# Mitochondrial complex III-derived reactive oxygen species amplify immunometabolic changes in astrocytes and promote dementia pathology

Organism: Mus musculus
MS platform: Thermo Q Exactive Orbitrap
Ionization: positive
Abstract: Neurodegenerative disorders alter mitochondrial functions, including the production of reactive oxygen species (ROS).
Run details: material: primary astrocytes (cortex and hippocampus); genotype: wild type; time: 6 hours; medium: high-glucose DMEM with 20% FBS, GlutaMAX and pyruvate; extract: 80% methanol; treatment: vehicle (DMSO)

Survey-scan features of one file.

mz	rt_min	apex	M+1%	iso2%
526.197	9.82	6.2e7	50	-
537.194	9.82	2.7e7	17	4
184.073	9.82	5.7e5	-	-
124.999	9.82	5.7e5	-	-
258.110	9.84	3.3e8	9	1
654.748	9.84	1.0e7	63	-
515.212	9.84	7.9e6	22	5
83.060	9.84	4.3e6	-	-
794.296	9.84	2.5e6	27	7
553.168	9.84	1.3e6	21	-
259.107	9.84	1.2e6	-	-
783.298	9.84	1.1e6	72	-
132.066	9.86	9.4e6	6	-
665.746	9.86	7.5e5	49	-
316.162	9.86	7.1e5	-	-
90.055	9.88	2.4e6	-	-
120.065	9.88	1.6e6	-	-
463.180	9.90	7.5e6	48	-
389.179	9.90	6.4e6	15	3
668.265	9.90	1.2e6	30	-
132.066	9.92	8.8e6	-	-
411.161	9.92	3.4e6	13	-
400.163	9.92	1.2e6	40	-
247.128	9.92	8.2e5	12	-
334.629	9.94	2.5e6	38	-
129.066	9.94	2.0e6	-	-
132.072	9.94	1.7e6	-	-
474.166	9.94	7.3e5	35	-
263.145	9.96	3.5e6	8	-
102.055	9.96	1.7e6	-	-
468.162	9.96	1.4e6	44	-
656.239	9.96	1.1e6	32	26
168.076	9.96	9.5e5	-	-
345.612	9.96	7.2e5	32	-
132.076	9.98	2.7e8	0	-
90.055	9.98	1.5e7	-	-
200.072	9.98	1.7e6	20	-
339.607	9.98	1.6e6	48	-
114.066	9.98	6.4e5	-	-
170.032	9.98	5.8e5	-	-
133.080	10.00	1.2e7	2	-
154.058	10.00	6.7e6	4	-
133.074	10.00	3.0e6	4	-
136.048	10.00	2.0e6	7	-
399.136	10.00	1.7e6	27	16
357.612	10.00	5.8e5	43	-
340.607	10.00	5.7e5	-	-
132.082	10.02	1.9e6	-	-
270.586	10.02	1.8e6	41	-
90.055	10.04	3.4e7	-	-
110.071	10.04	4.8e6	-	-
157.074	10.04	2.5e6	-	-
435.148	10.04	1.5e6	26	11
217.129	10.04	7.6e5	-	-
120.060	10.04	6.0e5	-	-
129.066	10.06	5.8e6	5	-
341.107	10.06	5.6e5	39	-
199.056	10.06	5.6e5	-	-
380.151	10.08	8.4e5	19	17
132.101	10.08	6.2e5	-	-
202.056	10.08	5.7e5	-	-
120.065	10.10	1.1e8	5	1
102.055	10.10	8.6e6	4	-
156.071	10.10	2.0e6	-	-
521.194	10.10	9.5e5	36	13
441.155	10.10	9.2e5	30	-
161.092	10.10	7.7e5	-	-
261.092	10.10	6.3e5	19	-
214.067	10.10	6.1e5	-	-
380.165	10.12	1.5e7	14	3
74.060	10.12	3.3e6	4	-
156.077	10.14	3.6e8	7	-
90.055	10.14	5.2e7	3	1
402.147	10.14	9.0e6	15	3
91.058	10.14	1.7e6	-	-
131.081	10.14	1.6e6	-	-
244.079	10.14	1.1e6	-	-
120.069	10.14	6.7e5	-	-
322.097	10.14	6.0e5	23	-
82.052	10.14	5.6e5	-	-
110.071	10.16	1.0e7	9	-
83.060	10.16	4.1e6	-	-
157.074	10.16	3.8e6	6	-
123.055	10.16	7.5e5	-	-
132.102	10.16	7.4e5	-	-
121.069	10.18	4.3e6	-	-
156.068	10.18	9.8e5	-	-
81.045	10.18	9.2e5	-	-
247.057	10.18	6.0e5	-	-
203.052	10.20	4.4e6	7	-
105.042	10.20	1.1e6	6	-
156.087	10.20	5.6e5	-	-
178.058	10.22	1.0e7	7	-
391.101	10.22	3.2e6	15	4
130.086	10.22	9.3e5	8	-
390.105	10.22	8.8e5	-	-
196.064	10.22	7.1e5	-	-
511.155	10.22	6.3e5	35	16
234.077	10.24	2.6e6	-	-
335.094	10.24	1.9e6	14	-
251.054	10.24	1.2e6	13	18
175.119	10.24	6.0e5	-	-
189.123	10.25	9.1e5	10	-
146.092	10.25	7.1e5	-	-
126.022	10.25	6.1e5	-	-
312.059	10.25	5.5e5	25	19
163.133	10.27	3.3e6	-	-
156.071	10.27	1.0e6	-	-
241.016	10.27	7.5e5	-	-
350.035	10.27	6.0e5	17	20
114.091	10.31	9.8e5	-	-
169.058	10.33	4.7e6	5	-
229.118	10.33	3.6e6	11	2
84.044	10.35	1.4e6	-	-
110.027	10.37	2.1e7	3	6
101.071	10.37	4.1e6	-	-
148.004	10.37	1.3e6	-	-
103.086	10.37	8.3e5	-	-
92.016	10.37	8.2e5	-	-
131.118	10.37	7.4e5	-	-
235.041	10.37	6.3e5	-	-
282.118	10.39	5.2e6	12	-
252.107	10.39	2.0e6	12	-
198.097	10.39	1.0e6	-	-
180.086	10.39	8.1e5	-	-
148.082	10.41	9.9e5	-	-
192.123	10.41	7.6e5	-	-
713.065	10.43	1.1e7	-	-
709.071	10.43	4.5e6	13	-
338.049	10.43	3.7e6	-	-
340.046	10.43	3.3e6	-	-
336.052	10.43	2.3e6	-	-
448.050	10.43	1.4e6	-	-
499.056	10.43	1.2e6	-	-
177.043	10.43	1.2e6	-	-
285.046	10.43	9.5e5	-	-
552.059	10.43	9.1e5	-	-
442.058	10.43	7.2e5	-	-
167.048	10.45	3.7e6	7	-
147.068	10.45	3.3e6	-	-
446.053	10.45	2.3e6	-	-
444.056	10.45	2.1e6	-	-
712.066	10.45	1.2e6	-	-
387.035	10.45	1.1e6	35	-
497.059	10.45	9.9e5	-	-
230.044	10.45	9.5e5	-	-
554.056	10.45	9.2e5	47	-
398.020	10.45	7.9e5	33	21
388.034	10.45	5.6e5	-	-
126.022	10.47	5.3e7	2	4
147.069	10.47	6.7e6	-	-
290.134	10.47	5.9e6	11	-
251.036	10.47	2.5e6	-	-
178.071	10.47	2.1e6	-	-
147.062	10.47	9.3e5	-	-
721.053	10.47	7.6e5	12	-
314.032	10.47	6.8e5	11	19
130.041	10.47	6.3e5	-	-
717.059	10.49	4.7e6	-	-
147.084	10.49	3.3e6	19	-
719.056	10.49	2.3e6	-	-
143.049	10.49	1.5e6	-	-
714.063	10.49	1.3e6	-	-
130.056	10.49	1.2e6	-	-
393.049	10.49	1.2e6	-	-
395.047	10.49	7.4e5	-	-
287.043	10.49	5.5e5	-	-
84.044	10.51	1.8e7	5	-
711.068	10.51	9.2e6	-	-
715.062	10.51	8.3e6	-	-
147.076	10.53	1.4e9	6	1
130.050	10.53	5.0e8	6	1
171.076	10.53	4.1e7	8	1
101.071	10.53	1.2e7	4	-
148.073	10.53	1.1e7	4	-
131.047	10.53	1.8e6	-	-
342.043	10.53	1.4e6	-	-
225.053	10.53	1.1e6	-	-
179.040	10.53	1.1e6	-	-
553.058	10.53	1.1e6	-	-
391.053	10.53	1.0e6	-	-
144.982	10.53	8.2e5	-	-
293.145	10.53	7.2e5	-	-
450.047	10.53	6.3e5	-	-
283.049	10.53	5.8e5	-	-
90.055	10.55	7.4e6	-	-
169.058	10.55	3.9e6	9	-
310.112	10.55	1.8e6	-	-
707.074	10.55	1.3e6	-	-
292.102	10.55	6.3e5	-	-
274.091	10.55	6.1e5	-	-
137.071	10.57	1.5e7	8	-
104.070	10.57	2.4e6	-	-
130.046	10.57	2.2e6	-	-
716.060	10.57	8.3e5	-	-
83.060	10.59	2.9e6	-	-
194.009	10.59	1.4e6	-	-
170.057	10.59	1.1e6	-	-
501.052	10.59	9.5e5	-	-
196.006	10.70	1.1e6	10	-
76.039	10.72	7.2e6	-	-
332.561	10.74	2.9e6	26	-
133.061	10.76	5.0e6	5	-
182.033	10.76	6.3e5	-	-
123.055	10.78	2.8e6	7	-
104.070	10.78	1.9e6	-	-
76.039	10.80	2.4e7	-	-
106.050	10.80	1.2e7	-	-
120.065	10.80	8.8e6	-	-
664.115	10.82	4.6e6	25	-
117.066	10.82	2.9e6	6	-
163.071	10.82	2.6e6	-	-
199.056	10.82	6.5e5	-	-
76.039	10.84	2.7e7	2	1
131.053	10.84	3.2e6	-	-
318.129	10.84	1.6e6	14	-
227.113	10.86	9.3e6	10	-
120.065	10.86	8.9e6	-	-
118.061	10.86	7.5e6	3	-
90.055	10.86	2.4e6	-	-
309.129	10.88	3.8e7	12	2
216.063	10.88	2.1e7	6	1
117.066	10.88	2.6e6	6	10
88.039	10.88	2.6e6	-	-
284.079	10.88	2.3e6	12	5
104.070	10.88	1.9e6	6	-
198.052	10.88	9.4e5	-	-
431.118	10.88	9.1e5	12	-
291.118	10.88	6.9e5	16	-
260.026	10.88	6.5e5	-	-
238.045	10.90	5.1e6	5	-
162.076	10.90	1.8e6	7	-
150.076	10.90	8.8e5	-	-
106.050	10.92	8.6e7	4	1
110.071	10.92	1.3e6	10	-
343.074	10.92	7.4e5	22	14
156.077	10.94	5.3e7	7	1
212.095	10.94	8.8e6	8	5
331.110	10.94	3.8e6	11	2
365.105	10.94	2.1e6	14	-
272.079	10.94	6.7e5	14	-
157.074	10.94	6.3e5	-	-
399.144	10.96	2.4e7	16	4
169.058	10.96	1.7e6	7	-
233.061	10.96	8.3e5	13	16
338.104	10.96	7.7e5	-	-
298.096	10.96	7.6e5	12	-
274.088	10.96	6.7e5	-	-
164.092	10.96	5.7e5	-	-
176.103	10.98	1.6e7	7	1
159.076	10.98	5.3e6	7	-
260.074	10.98	1.1e6	-	-
238.092	10.98	1.1e6	14	-
164.074	10.98	9.7e5	8	-
250.093	10.98	5.8e5	-	-
262.050	11.00	1.5e7	4	4
83.060	11.00	3.5e6	-	-
198.085	11.00	2.8e6	5	-
104.070	11.00	1.7e6	-	-
186.077	11.00	8.4e5	-	-
214.059	11.00	5.6e5	-	-
98.071	11.06	9.4e5	-	-
311.084	11.06	6.5e5	18	12
206.055	11.08	2.9e6	6	-
286.590	11.08	9.5e5	23	-
378.123	11.10	1.4e6	38	-
582.210	11.10	1.2e6	18	-
389.121	11.10	9.9e5	10	-
251.069	11.10	5.8e5	-	-
550.205	11.12	8.2e5	20	-
395.160	11.12	7.5e5	14	-
367.139	11.14	7.8e7	11	2
427.105	11.14	3.2e6	12	3
184.073	11.16	3.8e8	6	1
268.102	11.16	1.0e6	-	-
185.070	11.18	1.1e6	5	13
125.000	11.18	8.1e5	-	-
339.107	11.20	9.7e5	-	-
428.178	11.20	8.3e5	19	-
83.060	11.22	4.0e6	-	-
184.066	11.22	1.7e6	-	-
513.140	11.22	1.4e6	22	-
156.042	11.22	7.6e5	-	-
219.097	11.22	7.2e5	16	-
491.156	11.24	4.5e6	18	3
245.113	11.26	1.8e6	13	-
250.047	11.26	9.6e5	8	-
561.197	11.26	7.0e5	29	-
308.090	11.28	1.0e8	10	4
615.174	11.28	2.0e6	32	12
276.118	11.28	1.4e6	11	-
179.048	11.28	1.0e6	-	-
637.155	11.28	5.7e5	31	-
83.060	11.32	3.8e6	-	-
306.129	11.36	8.1e6	12	2
175.071	11.38	7.6e5	7	-
330.072	11.40	6.7e6	11	4
328.111	11.40	1.2e6	13	-
346.046	11.40	9.7e5	12	13
329.091	11.40	6.1e5	21	-
147.076	11.42	4.3e7	5	1
130.050	11.42	3.2e7	3	-
258.110	11.42	3.0e7	8	-
156.077	11.42	1.9e7	-	-
132.077	11.42	1.5e7	-	-
118.086	11.42	1.2e7	6	1
249.108	11.42	9.5e6	10	1
104.107	11.42	6.2e6	-	-
309.128	11.42	3.8e6	-	-
120.065	11.42	3.5e6	4	3
171.076	11.42	3.4e6	7	-
90.055	11.42	2.2e6	-	-
132.102	11.42	2.0e6	-	-
114.066	11.42	1.1e6	-	-
162.112	11.42	1.1e6	-	-
152.047	11.42	1.0e6	-	-
282.118	11.42	9.9e5	-	-
166.086	11.42	8.9e5	-	-
170.092	11.42	8.8e5	11	-
180.086	11.42	8.6e5	-	-
204.123	11.42	7.5e5	-	-
126.022	11.42	6.6e5	-	-
218.113	11.42	6.5e5	-	-
171.113	11.42	5.8e5	-	-
182.081	11.42	5.8e5	-	-
110.071	11.42	5.5e5	9	-
114.091	11.44	1.1e6	-	-
148.060	11.46	1.8e8	6	1
102.055	11.46	3.5e6	5	-
84.044	11.46	2.5e6	5	-
317.082	11.46	9.9e5	16	13
81.045	11.48	8.1e5	-	-
149.057	11.48	7.0e5	-	-
288.074	11.52	3.3e6	9	4
231.097	11.52	9.7e5	12	-
148.055	11.52	7.6e5	-	-
331.098	11.54	9.6e5	19	15
98.060	11.56	6.7e5	9	-
310.056	11.56	5.9e5	-	-
162.076	11.58	1.2e8	7	1
144.065	11.58	1.5e7	6	1
116.070	11.60	4.1e6	6	-
184.058	11.60	1.6e6	7	-
345.114	11.60	9.1e5	16	11
185.092	11.60	7.5e5	10	-
98.071	11.62	9.6e5	-	-
162.070	11.64	5.6e5	-	-
88.039	11.70	6.1e5	-	-
134.045	11.72	8.8e6	5	1
219.097	11.72	7.0e5	10	-
276.119	11.76	1.2e6	13	-
205.082	11.84	5.9e6	8	1
275.052	11.84	2.2e6	8	-
199.044	11.86	9.7e5	5	-
104.070	11.88	1.7e6	5	-
164.055	11.90	5.6e6	6	1
263.061	11.90	8.7e5	13	15
203.052	11.92	8.3e5	8	-
310.113	11.92	7.5e5	13	-
276.155	11.94	5.6e5	13	-
142.026	11.96	7.5e6	2	1
277.139	11.96	4.5e6	11	1
234.077	11.96	1.0e6	7	5
283.045	11.96	8.4e5	-	-
160.075	11.96	6.8e5	11	-
173.021	11.98	1.8e6	3	-
242.077	12.00	5.9e6	10	-
235.092	12.04	2.3e6	9	-
292.113	12.04	1.3e6	13	-
260.196	12.04	7.6e5	-	-
353.061	12.06	1.1e6	7	-
223.074	12.10	1.5e6	7	-
212.043	12.12	4.7e7	5	1
470.143	12.12	2.0e6	17	3
634.114	12.12	8.9e5	15	-
234.025	12.12	8.4e5	6	-
760.583	12.12	5.5e5	54	17
423.078	12.14	4.6e6	8	2
132.077	12.14	2.8e6	4	-
83.060	12.18	3.1e6	-	-
114.066	12.18	1.0e6	5	-
615.153	12.18	8.9e5	25	-
337.171	12.20	5.1e6	13	2
309.165	12.20	1.5e6	14	-
324.058	12.22	6.1e5	12	-
206.077	12.25	2.2e6	-	-
608.088	12.27	4.3e6	20	5
625.114	12.27	9.1e5	22	6
249.053	12.29	2.9e6	8	4
204.086	12.35	3.3e7	9	1
186.076	12.35	1.1e7	8	-
138.055	12.35	4.9e6	7	-
428.036	12.35	2.7e6	12	3
144.065	12.35	2.4e6	7	-
168.065	12.35	1.9e6	9	-
126.055	12.35	9.6e5	7	-
173.021	12.35	6.0e5	-	-
136.062	12.37	1.1e6	5	-
243.074	12.37	7.6e5	-	-
263.027	12.37	6.8e5	-	-
